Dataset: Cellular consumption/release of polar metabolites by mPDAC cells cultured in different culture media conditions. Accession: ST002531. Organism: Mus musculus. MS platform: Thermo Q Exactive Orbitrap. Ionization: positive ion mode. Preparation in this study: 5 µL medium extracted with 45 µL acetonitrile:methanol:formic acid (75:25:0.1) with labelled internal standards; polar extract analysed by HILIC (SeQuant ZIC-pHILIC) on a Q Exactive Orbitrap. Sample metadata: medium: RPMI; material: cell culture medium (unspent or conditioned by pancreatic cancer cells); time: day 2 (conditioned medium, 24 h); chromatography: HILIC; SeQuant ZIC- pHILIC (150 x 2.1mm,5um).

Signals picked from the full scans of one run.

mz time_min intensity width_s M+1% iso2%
370.234 6.16 2.1e6 15 21 -
133.100 6.16 1.2e6 15 12 -
343.190 6.16 8.6e5 13 16 -
194.085 6.20 2.0e6 16 - -
132.108 6.22 3.1e6 15 - -
132.106 6.22 2.4e6 11 - -
268.135 6.22 6.7e5 17 - -
114.055 6.24 1.9e6 19 - -
259.105 6.26 2.1e6 14 12 -
132.116 6.28 8.1e5 7 - -
172.055 6.34 6.7e5 21 - -
204.124 6.46 6.8e5 19 - -
116.064 6.48 1.1e6 12 - -
135.067 6.48 6.5e5 14 - -
167.093 6.50 9.5e6 16 - -
185.165 6.50 5.1e6 25 11 -
338.343 6.50 2.1e6 335 - -
171.113 6.54 8.2e6 294 - -
132.097 6.54 3.0e6 11 - -
276.197 6.54 1.2e6 312 21 -
199.181 6.54 7.6e5 25 17 -
127.073 6.54 7.6e5 14 - -
132.093 6.54 7.1e5 14 - -
194.085 6.56 2.4e6 20 10 -
83.061 6.56 1.7e6 74 - -
132.095 6.56 1.6e6 13 - -
132.088 6.56 1.2e6 13 - -
132.119 6.56 1.2e6 12 - -
132.102 6.60 5.6e8 15 7 -
86.097 6.60 2.4e7 10 4 -
173.129 6.60 6.8e6 15 9 -
168.097 6.60 4.4e6 13 - -
138.122 6.60 3.3e6 15 - -
370.234 6.60 2.1e6 15 20 -
133.100 6.60 1.7e6 14 - -
343.190 6.60 1.6e6 15 19 -
212.096 6.62 4.3e7 29 7 4
132.097 6.64 3.8e6 14 - -
86.097 6.66 2.0e7 11 5 -
132.086 6.66 1.4e6 6 - -
81.045 6.66 1.2e6 176 - -
132.110 6.66 1.2e6 14 - -
141.114 6.68 7.6e5 244 - -
273.077 6.70 1.3e7 14 11 2
312.112 6.70 5.8e6 26 13 4
404.172 6.70 2.2e6 13 19 -
132.116 6.70 1.4e6 12 - -
132.090 6.70 1.1e6 8 - -
141.034 6.72 2.2e7 15 4 -
295.059 6.72 3.9e6 14 12 -
336.085 6.74 9.9e5 14 - -
294.101 6.74 9.8e5 27 - -
140.037 6.74 7.4e5 14 - -
86.097 6.88 2.3e6 7 - -
155.076 6.88 2.3e6 18 - -
150.059 6.90 1.6e8 18 6 5
133.032 6.90 2.2e7 18 4 4
104.053 6.90 1.3e6 15 - -
151.058 6.90 9.8e5 15 - -
130.050 6.92 4.4e6 11 - -
188.071 6.94 1.3e7 20 - -
205.098 6.96 1.7e7 20 12 1
189.074 7.00 1.4e6 20 - -
234.078 7.17 1.2e6 26 - -
171.077 7.19 1.9e6 21 7 -
280.140 7.21 3.0e7 13 11 1
104.071 7.21 1.2e7 74 - -
130.050 7.21 1.2e7 20 5 -
262.129 7.21 7.9e6 14 11 1
135.067 7.21 2.3e6 20 - -
367.151 7.27 2.4e6 14 18 4
165.097 7.33 1.1e7 13 - -
147.086 7.33 4.0e6 13 - -
278.124 7.33 3.0e6 12 12 -
344.135 7.43 1.1e6 11 18 -
139.051 7.45 9.3e6 8 6 -
190.108 7.45 5.6e6 113 - -
88.076 7.45 1.1e6 28 - -
157.074 7.47 9.7e5 13 - -
104.071 7.51 1.2e7 32 - -
163.081 7.53 2.2e6 11 - -
261.091 7.59 9.7e5 13 - -
265.159 7.61 5.5e6 12 - -
136.107 7.61 1.6e6 12 - -
263.153 7.61 1.0e6 12 - -
72.081 7.63 4.3e6 6 - -
170.093 7.65 7.4e5 13 8 -
123.103 7.67 4.1e6 7 - -
118.087 7.69 9.3e7 13 5 -
159.113 7.69 1.9e6 13 8 -
83.061 7.71 1.5e6 95 - -
251.119 7.73 3.2e6 12 - -
300.106 7.73 7.4e5 13 - -
232.119 7.73 7.1e5 16 15 -
278.124 7.75 1.3e8 13 12 2
260.114 7.75 2.3e7 14 11 1
242.103 7.79 7.4e5 13 - -
121.088 7.85 2.6e7 4 - -
183.116 7.95 7.9e6 13 - -
121.083 7.95 1.5e6 7 - -
121.093 7.95 1.1e6 14 - -
70.065 7.97 1.5e7 14 - -
162.114 7.99 1.7e6 14 - -
241.168 7.99 7.2e5 12 - -
116.071 8.01 7.4e8 14 6 -
121.088 8.01 2.6e8 13 0 -
231.135 8.01 7.3e6 9 10 -
157.098 8.01 4.8e6 17 9 -
74.097 8.01 6.4e5 175 - -
120.084 8.03 7.7e6 14 - -
236.151 8.03 4.4e6 11 6 -
74.079 8.03 3.9e6 13 - -
117.068 8.03 2.3e6 12 - -
122.085 8.03 8.1e5 12 - -
116.074 8.05 5.8e6 14 9 49
116.058 8.05 2.2e6 5 - -
116.082 8.05 2.1e6 7 - -
121.083 8.05 2.1e6 8 - -
121.091 8.05 1.7e6 9 10 47
116.078 8.05 1.3e6 13 - -
116.085 8.05 1.1e6 6 - -
116.060 8.05 1.1e6 20 - -
121.074 8.05 7.8e5 6 - -
121.100 8.05 7.1e5 8 - -
121.082 8.07 6.9e5 15 - -
122.082 8.09 1.0e7 18 5 -
327.159 8.09 1.6e6 14 - -
438.228 8.11 1.7e6 9 - -
197.151 8.11 1.2e6 13 - -
104.071 8.15 1.3e7 8 - -
158.093 8.15 2.2e6 15 - -
339.195 8.17 1.8e6 12 - -
175.120 8.17 1.2e6 13 - -
509.222 8.17 9.6e5 11 - -
139.098 8.17 8.4e5 12 - -
123.044 8.17 7.7e5 7 - -
345.146 8.19 1.9e7 12 1 2
340.191 8.19 7.4e6 12 - -
105.043 8.19 2.7e6 16 5 4
323.164 8.19 2.4e6 12 - -
510.218 8.19 2.0e6 11 - -
155.093 8.19 1.2e6 18 - -
361.120 8.19 9.4e5 11 - -
179.072 8.19 9.3e5 14 - -
444.165 8.19 6.8e5 15 - -
344.150 8.21 4.6e6 12 - -
279.094 8.21 1.6e6 18 - -
504.239 8.21 1.2e6 8 16 -
449.120 8.21 8.4e5 13 - -
182.082 8.23 5.0e7 13 9 -
180.075 8.23 3.2e7 14 - -
136.076 8.23 5.7e6 13 8 -
221.102 8.23 1.8e6 14 - -
194.085 8.23 1.5e6 28 9 -
366.117 8.23 9.4e5 13 13 -
191.112 8.23 8.1e5 19 - -
165.055 8.25 4.9e6 14 10 -
234.078 8.25 4.3e6 16 8 7
284.049 8.25 1.8e6 20 - -
326.124 8.25 1.2e6 15 - -
147.045 8.25 9.5e5 14 12 -
223.108 8.25 9.0e5 14 13 -
344.135 8.27 8.6e6 15 - -
104.071 8.33 1.6e7 12 4 -
345.138 8.34 7.9e5 10 - -
162.113 8.47 6.9e5 12 9 -
221.126 8.47 6.3e5 17 - -
104.071 8.49 1.6e7 29 - -
194.118 8.49 1.5e6 567 - -
148.043 8.49 1.0e6 12 6 4
399.177 8.63 9.4e5 14 - -
171.071 8.69 1.8e7 13 0 4
166.054 8.69 6.0e6 12 5 4
328.107 8.69 1.3e6 15 13 5
274.093 8.69 1.2e6 13 13 -
154.044 8.69 1.1e6 13 - -
193.053 8.69 7.6e5 12 - -
254.164 8.69 6.6e5 15 - -
314.085 8.71 1.0e6 15 13 -
106.087 8.77 1.5e6 18 5 98
235.121 8.81 1.5e6 12 - -
282.119 9.05 2.3e6 21 12 -
711.071 9.11 1.2e6 14 12 -
713.068 9.13 1.5e6 14 10 77
717.062 9.13 6.8e5 14 9 40
180.108 9.23 2.6e6 18 - -
174.088 9.23 2.0e6 17 7 -
294.119 9.25 5.7e6 8 14 2
302.072 9.25 1.5e6 35 - -
276.108 9.25 1.0e6 8 12 -
219.098 9.25 7.0e5 9 12 -
137.083 9.27 1.4e7 11 - -
130.107 9.27 3.0e6 13 - -
119.072 9.27 7.5e5 8 - -
148.118 9.29 1.7e7 14 - -
318.130 9.29 6.6e6 11 12 2
156.069 9.31 9.7e5 15 - -
120.066 9.35 5.4e7 11 4 1
124.079 9.35 7.1e6 12 - -
102.055 9.35 1.9e6 12 - -
